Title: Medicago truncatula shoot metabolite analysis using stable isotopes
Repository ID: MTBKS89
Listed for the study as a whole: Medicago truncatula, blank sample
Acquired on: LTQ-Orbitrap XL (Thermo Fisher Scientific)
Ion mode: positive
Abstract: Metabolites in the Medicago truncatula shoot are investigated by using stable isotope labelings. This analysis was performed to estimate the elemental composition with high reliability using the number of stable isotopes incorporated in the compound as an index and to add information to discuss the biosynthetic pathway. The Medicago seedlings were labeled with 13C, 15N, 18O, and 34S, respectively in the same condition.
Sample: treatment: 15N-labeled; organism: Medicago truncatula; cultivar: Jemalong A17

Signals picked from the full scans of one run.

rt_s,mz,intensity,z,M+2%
1763,290.197,5.3e5,1,3
1763,660.308,2.3e5,1,-
1763,606.349,1.4e5,1,-
1765,649.395,1.2e5,1,-
1767,587.307,3.3e5,1,-
1767,379.137,3.3e5,1,-
1767,235.133,2.5e5,1,-
1767,713.296,2.4e5,1,-
1767,227.128,1.9e5,1,-
1767,712.299,1.4e5,-,-
1769,530.318,3.7e5,1,-
1769,253.144,1.2e5,-,-
1772,447.184,5.1e5,1,-
1772,519.151,1.5e5,-,-
1772,177.149,1.5e5,-,-
1772,602.303,1.3e5,1,-
1772,369.140,1.3e5,-,-
1772,463.150,1.2e5,-,-
1772,232.078,1.2e5,-,-
1772,425.202,1.2e5,-,-
1774,587.292,4.3e5,1,-
1774,749.375,3.5e5,1,12
1774,587.322,3.4e5,1,-
1774,969.470,3.3e5,1,-
1774,519.242,3.3e5,1,-
1774,604.318,3.1e5,1,-
1774,609.274,2.0e5,-,-
1774,986.497,1.7e5,1,-
1774,514.286,1.5e5,1,-
1774,713.354,1.4e5,1,-
1774,731.365,1.4e5,1,-
1777,593.354,2.9e5,1,-
1777,569.312,1.8e5,1,-
1779,1075.533,3.5e5,1,20
1781,102.034,3.5e5,-,-
1781,549.124,2.0e5,1,-
1784,667.254,2.2e5,1,-
1784,666.257,1.3e5,-,-
1786,483.244,6.9e5,1,-
1786,500.271,2.9e5,1,10
1786,616.310,2.1e5,2,-
1786,505.226,1.9e5,1,-
1786,1231.612,1.8e5,1,30
1789,651.246,1.3e5,1,-
1791,589.323,3.2e5,1,-
1791,825.428,2.8e5,1,-
1791,842.454,1.7e5,1,-
1791,595.369,1.5e5,-,-
1791,565.192,1.2e5,-,-
1791,323.258,1.1e5,-,-
1794,957.506,7.0e5,1,11
1794,484.240,3.6e5,1,-
1794,571.312,1.9e5,1,-
1794,489.195,1.4e5,-,-
1794,473.171,1.3e5,-,-
1794,375.129,1.2e5,-,-
1794,587.292,1.2e5,1,-
1794,611.305,1.1e5,1,-
1794,794.454,1.1e5,1,-
1796,525.179,3.0e5,1,4
1796,524.182,1.2e5,-,-
1801,971.486,4.5e5,1,14
1801,593.354,4.4e5,1,-
1801,481.265,1.7e5,-,-
1801,498.292,1.5e5,-,-
1803,854.476,1.2e5,1,-
1806,500.271,2.4e5,-,-
1806,505.226,1.4e5,-,-
1808,483.244,3.7e5,1,-
1808,736.412,2.6e5,1,-
1808,708.381,2.0e5,1,-
1808,713.336,2.0e5,1,8
1808,609.249,1.5e5,1,-
1813,554.192,4.6e5,-,-
1813,679.279,2.8e5,1,-
1813,657.297,2.1e5,1,-
1813,481.156,2.0e5,-,-
1813,1062.549,1.9e5,1,-
1813,639.287,1.3e5,1,-
1813,577.171,1.1e5,-,-
1815,757.363,4.0e5,1,-
1815,780.438,3.7e5,1,11
1815,752.407,3.5e5,1,-
1815,1087.534,1.3e5,1,-
1815,735.381,1.2e5,-,-
1815,659.310,1.1e5,2,-
1817,981.504,3.9e5,1,15
1817,519.752,3.5e5,2,-
1817,106.614,3.1e5,-,-
1817,106.725,1.6e5,-,-
1817,499.238,1.4e5,2,-
1820,796.434,6.2e5,1,8
1820,681.257,5.4e5,1,7
1820,801.389,4.2e5,1,9
1820,824.465,3.9e5,1,9
1820,680.260,2.4e5,-,-
1820,678.267,1.9e5,-,-
1820,706.329,1.5e5,-,-
1820,679.263,1.4e5,-,-
1820,703.239,1.2e5,1,-
1820,315.087,1.1e5,-,-
1822,229.589,7.0e5,2,-
1822,420.223,6.4e5,1,-
1822,209.075,3.0e5,2,-
1822,361.186,2.6e5,-,-
1822,774.413,2.6e5,-,-
1822,425.179,2.5e5,1,-
1822,343.176,1.9e5,-,-
1822,779.368,1.9e5,-,-
1822,726.315,1.6e5,1,-
1822,662.267,1.5e5,1,-
1822,218.081,1.5e5,-,-
1822,757.386,1.5e5,-,-
1822,929.476,1.5e5,1,-
1822,417.144,1.4e5,-,-
1822,616.319,1.4e5,-,-
1822,151.112,1.2e5,-,-
1824,840.460,3.3e5,1,9
1824,946.393,2.3e5,1,16
1824,231.050,2.2e5,-,-
1824,1085.555,1.7e5,1,-
1824,815.369,1.4e5,1,-
1824,868.491,1.3e5,1,-
1824,525.260,1.3e5,-,-
1824,557.151,1.1e5,1,-
1826,456.245,6.6e5,1,-
1826,758.381,4.2e5,1,-
1826,741.355,3.5e5,1,-
1826,461.200,2.1e5,1,-
1826,884.487,1.7e5,1,16
1826,763.337,1.4e5,-,-
1828,674.324,5.0e5,1,-
1828,859.395,3.6e5,1,-
1828,882.470,3.3e5,1,-
1828,854.439,3.3e5,1,12
1828,651.247,2.2e5,1,-
1828,679.279,1.4e5,-,-
1831,589.323,1.2e5,1,-
1833,903.421,3.4e5,1,12
1833,972.540,1.1e5,1,-
1836,211.170,4.5e5,1,-
1836,191.143,3.8e5,1,-
1836,209.154,3.4e5,1,-
1836,193.159,3.3e5,1,-
1836,133.101,1.9e5,1,-
1836,175.148,1.1e5,-,-
1838,898.465,4.2e5,1,13
1838,926.497,3.5e5,1,10
1838,434.203,3.0e5,1,-
1838,439.158,1.8e5,-,-
1838,528.229,1.6e5,-,-
1838,399.166,1.3e5,-,-
1840,942.492,2.3e5,1,-
1840,947.447,1.7e5,1,16
1840,501.270,1.1e5,-,-
1843,420.223,3.0e5,1,-
1843,970.523,2.5e5,1,-
1845,1014.550,1.1e5,1,-
1848,957.507,1.4e5,1,14
1848,973.502,1.2e5,1,-
1855,681.257,5.5e5,1,8
1855,680.260,2.8e5,-,-
1855,678.267,2.0e5,-,-
1855,679.262,1.7e5,-,-
1857,396.223,2.8e5,1,-
1857,726.315,1.2e5,1,-
1860,930.507,2.3e5,1,-
1860,591.338,1.8e5,1,-
1864,694.293,2.2e5,-,-
1864,758.382,1.3e5,1,-
1867,953.475,7.3e5,1,17
1867,677.278,6.5e5,1,7
1867,676.282,4.6e5,-,-
1867,561.125,3.1e5,1,-
1867,926.497,1.9e5,1,18
1867,125.986,1.8e5,-,-
1867,334.223,1.5e5,-,-
1867,882.471,1.2e5,1,-
1867,697.302,1.2e5,-,-
1874,209.154,3.9e5,1,-
1874,191.143,2.8e5,1,-
1874,946.393,1.4e5,1,-
1876,363.165,3.8e5,1,-
1876,345.155,2.4e5,-,-
1876,217.073,2.0e5,-,-
1876,210.047,1.8e5,2,-
1876,249.061,1.6e5,-,-
1876,246.094,1.4e5,-,-
1878,498.292,5.6e5,1,-
1878,813.464,4.5e5,1,10
1878,491.181,2.5e5,-,-
1878,922.487,2.2e5,1,-
1878,327.144,1.9e5,1,-
1878,398.275,1.2e5,1,-
1878,115.112,1.2e5,-,-
1878,321.118,1.1e5,-,-
1880,533.258,1.3e5,-,-
1882,528.302,6.4e5,1,-
1882,673.307,2.1e5,1,-
1882,690.334,1.7e5,1,-
1884,572.329,1.1e5,-,-
1887,547.145,1.2e5,-,-
1891,957.507,6.4e5,1,17
1891,404.320,1.2e5,1,-
1893,844.419,1.2e5,1,-
1895,950.518,1.7e5,-,-
1897,217.073,6.0e5,2,-
1897,249.061,5.4e5,1,-
1897,321.118,5.0e5,1,-
1897,927.442,4.8e5,1,-
1897,303.108,4.7e5,1,-
1897,115.112,4.4e5,1,-
1897,327.144,4.1e5,1,-
1897,491.181,4.1e5,1,-
1897,905.460,4.0e5,1,-
1897,698.320,3.5e5,2,-
1897,231.050,3.4e5,1,-
1897,205.180,3.1e5,1,-
1897,246.094,2.5e5,2,-
1897,397.171,2.5e5,1,-
1897,453.234,2.5e5,1,-
1897,209.561,2.3e5,2,-
1897,943.407,2.1e5,1,-
1897,210.047,1.6e5,2,-
1897,701.287,1.5e5,-,-
1897,379.160,1.5e5,1,-
1897,127.039,1.3e5,-,-
1897,290.087,1.2e5,-,-
1897,309.134,1.2e5,-,-
1897,189.042,1.2e5,-,-
1897,497.198,1.2e5,1,-
1897,102.499,1.2e5,-,-
1897,924.936,1.1e5,-,-
1897,435.223,1.1e5,-,-
1897,949.424,1.1e5,1,-
1902,580.334,1.2e5,1,-
1905,527.286,1.2e5,1,-
1907,798.464,1.1e5,1,-
1911,514.287,7.2e5,1,-
1911,487.216,6.3e5,1,-
1911,447.223,5.9e5,1,-
1911,441.197,3.4e5,1,-
1911,519.242,2.8e5,1,-
1911,252.094,2.5e5,2,-
1911,497.260,2.4e5,1,-
1911,510.292,1.6e5,1,-
1911,217.180,1.5e5,-,-
1914,1085.554,1.1e5,1,-
1916,563.140,1.2e5,-,-
1918,507.278,3.3e5,1,-
1918,502.323,1.7e5,-,-
1921,1087.570,7.2e5,1,20
1921,633.416,1.8e5,1,-
1921,525.270,1.1e5,-,-
1923,809.433,2.1e5,1,-
1923,826.459,1.9e5,1,-
1926,475.216,5.9e5,1,-
1926,303.108,1.5e5,-,-
1926,115.112,1.4e5,-,-
1926,205.180,1.4e5,-,-
1926,345.155,1.3e5,-,-
1926,361.150,1.3e5,-,-
1926,498.291,1.1e5,1,-
1928,244.191,4.6e5,1,-
1928,517.317,1.5e5,-,-
1928,363.165,1.2e5,-,-
1928,226.180,1.1e5,-,-
1930,1083.538,5.9e5,1,-
1933,590.354,3.5e5,1,5
1933,1101.549,2.5e5,1,24
1933,595.310,1.3e5,1,-
1935,465.234,6.0e5,1,-
1935,447.223,3.8e5,1,-
1935,487.216,3.7e5,1,-
1935,252.094,1.9e5,2,-
1935,217.180,1.2e5,-,-
1938,271.060,1.6e5,1,-
1938,668.277,1.2e5,-,-
1940,436.255,1.4e5,1,-
1943,505.197,5.3e5,1,6
1943,484.293,3.3e5,1,-
1943,484.261,2.9e5,-,-
1943,253.102,2.8e5,2,-
1943,484.257,2.6e5,-,-
1943,484.288,2.3e5,1,-
1943,713.337,1.6e5,1,-
1943,708.381,1.2e5,1,-
1945,479.104,7.2e5,1,-
1945,224.081,6.5e5,2,-
1945,952.465,5.8e5,2,-
1945,210.047,5.3e5,2,-
1945,771.261,5.1e5,1,6
1945,486.223,5.0e5,2,-
1945,231.050,3.4e5,1,-
1945,553.177,2.7e5,1,-
1945,461.093,2.6e5,1,-
1945,105.613,2.6e5,-,-
1945,515.125,2.3e5,1,-
1945,571.188,2.2e5,1,9
1945,127.039,2.0e5,-,-
1945,287.038,1.7e5,-,-
1945,538.141,1.6e5,1,-
1945,1185.587,1.5e5,2,-
1945,305.124,1.3e5,-,-
1945,978.550,1.3e5,1,-
1945,443.083,1.2e5,-,-
1945,105.725,1.2e5,-,-
1945,386.134,1.2e5,2,-
1945,977.456,1.1e5,1,-
1945,727.330,1.1e5,2,-
1947,971.438,2.2e5,1,18
1947,305.018,1.2e5,-,-
1951,470.260,2.2e5,1,-
1953,269.045,4.7e5,1,-
1957,590.354,3.1e5,1,-
1957,307.263,1.5e5,1,-
1957,595.310,1.3e5,1,-
1960,482.260,2.9e5,1,-
1964,362.218,1.3e5,1,-
1979,812.480,5.9e5,1,11
1979,817.436,3.4e5,1,12
1979,471.348,2.7e5,1,-
1979,417.204,2.6e5,2,-
1979,489.358,2.4e5,1,-
1981,231.050,4.8e5,1,-
1981,616.355,4.4e5,1,-
1981,303.108,4.2e5,1,-
1981,249.061,3.9e5,1,-
1981,609.244,3.8e5,1,-
1981,355.124,3.5e5,1,-
1981,483.244,2.9e5,1,-
1981,337.113,2.7e5,1,-
1981,127.039,2.2e5,-,-
1981,321.118,1.6e5,-,-
1981,129.128,1.5e5,-,-
1981,105.018,1.5e5,-,-
1981,319.103,1.5e5,-,-
1981,1141.587,1.3e5,-,-
1981,111.117,1.2e5,-,-
1981,145.050,1.1e5,-,-
1985,317.282,1.1e5,-,-
1990,492.223,2.0e5,1,-
1990,482.260,1.1e5,-,-
1997,512.307,1.8e5,1,-
1999,116.173,5.3e5,-,-
1999,116.285,3.1e5,-,-
2003,1045.520,1.5e5,1,-
2003,1073.554,1.3e5,1,22
2003,1045.605,1.1e5,1,-
2006,542.256,4.7e5,2,-
2006,1064.532,2.7e5,2,-
2006,116.396,2.1e5,-,-
2006,925.517,1.7e5,1,18
2006,644.313,1.6e5,-,-
2006,550.243,1.3e5,2,-
2006,1090.617,1.2e5,1,21
2006,679.255,1.2e5,1,-
2008,316.285,5.3e5,1,38
2010,1014.019,1.3e5,1,-
2015,350.218,2.2e5,1,-
2017,588.323,4.3e5,1,-
2017,571.297,3.3e5,1,-
2017,249.061,1.2e5,-,-
2019,104.948,6.2e5,-,-
2019,593.279,2.9e5,1,-
2021,962.501,5.2e5,2,-
2021,491.241,4.9e5,2,-
2021,105.059,2.4e5,-,-
2021,988.585,1.6e5,1,15
2021,499.227,1.4e5,2,-
2024,943.482,1.2e5,1,-
2026,353.145,1.2e5,-,-
2028,489.231,4.8e5,1,-
2035,615.405,2.0e5,1,-
2037,1013.533,3.4e5,1,17
2037,696.396,2.7e5,1,-
2037,408.260,1.5e5,-,-
2039,228.269,3.5e5,1,-
2039,503.337,3.3e5,1,-
2039,457.332,3.1e5,1,-
2039,679.370,1.9e5,1,-
2039,701.352,1.6e5,1,-
2039,555.317,1.3e5,1,-
2039,379.675,1.1e5,2,-
2044,656.313,1.7e5,1,-
2051,562.770,2.6e5,2,-
2051,1067.541,2.3e5,1,22
2051,116.173,1.5e5,-,-
2061,651.411,2.8e5,1,7
2061,287.141,1.3e5,1,-
2061,668.438,1.1e5,1,-
2061,471.347,1.1e5,1,-
2065,187.127,1.2e5,-,-
2070,585.257,1.7e5,2,-
2070,1153.542,1.6e5,1,20
2070,484.276,1.4e5,1,-
2075,319.298,3.8e5,1,-
2075,318.301,1.8e5,-,-
2080,811.448,1.8e5,1,-
2089,899.501,5.8e5,1,15
